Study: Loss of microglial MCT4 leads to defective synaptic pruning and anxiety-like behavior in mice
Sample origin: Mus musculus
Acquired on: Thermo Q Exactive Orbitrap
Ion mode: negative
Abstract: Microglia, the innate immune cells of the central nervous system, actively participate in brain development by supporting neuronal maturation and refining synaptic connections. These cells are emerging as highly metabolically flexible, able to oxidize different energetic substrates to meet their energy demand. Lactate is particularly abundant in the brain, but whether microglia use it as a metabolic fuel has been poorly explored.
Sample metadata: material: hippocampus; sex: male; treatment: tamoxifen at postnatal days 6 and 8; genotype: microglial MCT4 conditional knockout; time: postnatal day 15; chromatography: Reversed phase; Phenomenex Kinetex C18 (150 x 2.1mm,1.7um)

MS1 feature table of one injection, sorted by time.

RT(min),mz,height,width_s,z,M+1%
1.72,173.081,4.6e3,6,-,-
1.72,163.061,4.3e3,3,-,-
1.73,229.144,3.5e4,2,-,-
1.73,187.097,1.1e4,9,-,-
1.73,125.096,9.7e3,2,-,-
1.73,158.911,4.6e4,6,-,-
1.73,160.910,4.2e4,6,-,-
1.73,227.128,2.2e4,4,-,-
1.73,225.113,9.7e3,2,-,-
1.73,253.056,5.6e3,2,-,-
1.73,197.154,5.2e3,2,-,-
1.74,236.096,6.1e4,1,-,-
1.74,167.019,5.3e4,3,-,-
1.74,173.117,5.0e4,3,-,-
1.74,244.997,2.2e4,2,-,-
1.74,240.065,1.1e4,3,-,-
1.74,153.054,4.1e3,5,-,-
1.75,227.041,1.0e5,3,-,-
1.75,497.167,7.9e4,1,-,-
1.75,241.573,6.1e4,2,-,-
1.75,315.181,3.2e4,2,-,-
1.75,247.072,3.0e4,2,-,-
1.75,193.089,1.4e4,4,-,-
1.75,189.066,1.1e4,2,-,-
1.75,158.126,9.2e3,21,-,-
1.76,255.088,9.8e4,2,-,-
1.76,249.077,8.3e4,2,-,-
1.76,241.144,5.9e4,3,-,-
1.76,213.025,4.9e4,3,-,-
1.76,159.083,2.0e4,3,-,-
1.76,185.081,1.7e4,8,-,-
1.76,120.019,1.4e4,3,-,-
1.76,100.990,1.3e4,3,-,-
1.76,197.117,9.0e3,7,-,-
1.76,247.137,8.1e3,2,-,-
1.76,184.097,7.7e3,3,-,-
1.76,305.032,7.7e3,5,-,-
1.76,228.039,7.6e3,2,-,-
1.77,157.068,6.9e4,3,-,-
1.77,129.054,6.5e4,22,-,-
1.77,269.139,5.8e4,2,-,-
1.77,134.893,4.0e4,5,-,-
1.77,235.100,2.2e4,4,-,-
1.77,262.096,2.2e4,1,-,-
1.77,172.039,1.3e4,2,-,-
1.77,136.890,1.2e4,4,-,-
1.77,159.047,1.1e4,2,-,-
1.77,82.039,6.4e4,21,-,-
1.77,118.925,5.6e4,9,-,-
1.77,199.133,4.2e4,3,-,-
1.77,171.138,4.1e4,28,-,-
1.77,185.154,1.8e4,22,-,-
1.77,209.110,1.7e4,8,-,-
1.77,211.133,1.5e4,4,-,-
1.77,99.044,1.4e4,11,-,-
1.77,369.228,1.3e4,4,-,-
1.77,102.955,1.3e4,5,-,-
1.77,253.111,1.2e4,3,-,-
1.77,115.002,1.0e4,7,-,-
1.77,125.059,1.0e4,13,-,-
1.77,261.025,9.8e3,2,-,-
1.78,187.133,5.5e4,2,-,-
1.78,114.933,4.9e4,16,-,-
1.78,249.153,4.1e4,2,-,-
1.78,227.122,1.4e4,4,-,-
1.78,141.054,1.1e4,11,-,-
1.78,143.045,8.1e3,3,-,-
1.78,203.055,7.5e3,3,-,-
1.79,243.160,5.3e4,2,-,-
1.79,115.039,5.2e4,29,-,-
1.79,281.088,4.1e4,5,-,-
1.79,84.008,2.6e4,8,-,-
1.79,339.002,2.4e4,4,-,-
1.79,177.094,2.0e4,3,-,-
1.79,139.075,1.7e4,2,-,-
1.79,237.116,1.5e4,4,-,-
1.79,225.007,1.4e4,3,-,-
1.79,425.129,1.3e4,4,-,-
1.79,367.086,1.1e4,4,-,-
1.79,331.140,1.0e4,2,-,-
1.79,327.163,1.0e4,2,-,-
1.79,227.201,9.0e3,8,-,-
1.79,134.951,8.8e3,3,-,-
1.79,273.134,8.7e3,8,-,-
1.79,165.055,6.9e3,6,-,-
1.79,245.103,6.4e3,4,-,-
1.79,111.044,5.5e3,8,-,-
1.79,345.049,8.0e4,9,1,18
1.79,114.935,7.6e4,4,-,-
1.79,307.065,6.9e4,4,-,-
1.79,76.968,6.6e4,7,-,-
1.79,175.079,5.9e4,3,-,-
1.79,222.065,5.5e4,6,1,14
1.79,223.100,5.4e4,5,-,-
1.79,223.063,4.7e4,5,-,-
1.79,276.053,4.1e4,5,-,-
1.79,367.031,4.1e4,3,-,-
1.79,323.030,3.4e4,5,-,-
1.79,163.078,3.1e4,5,-,-
1.79,162.099,3.0e4,10,-,-
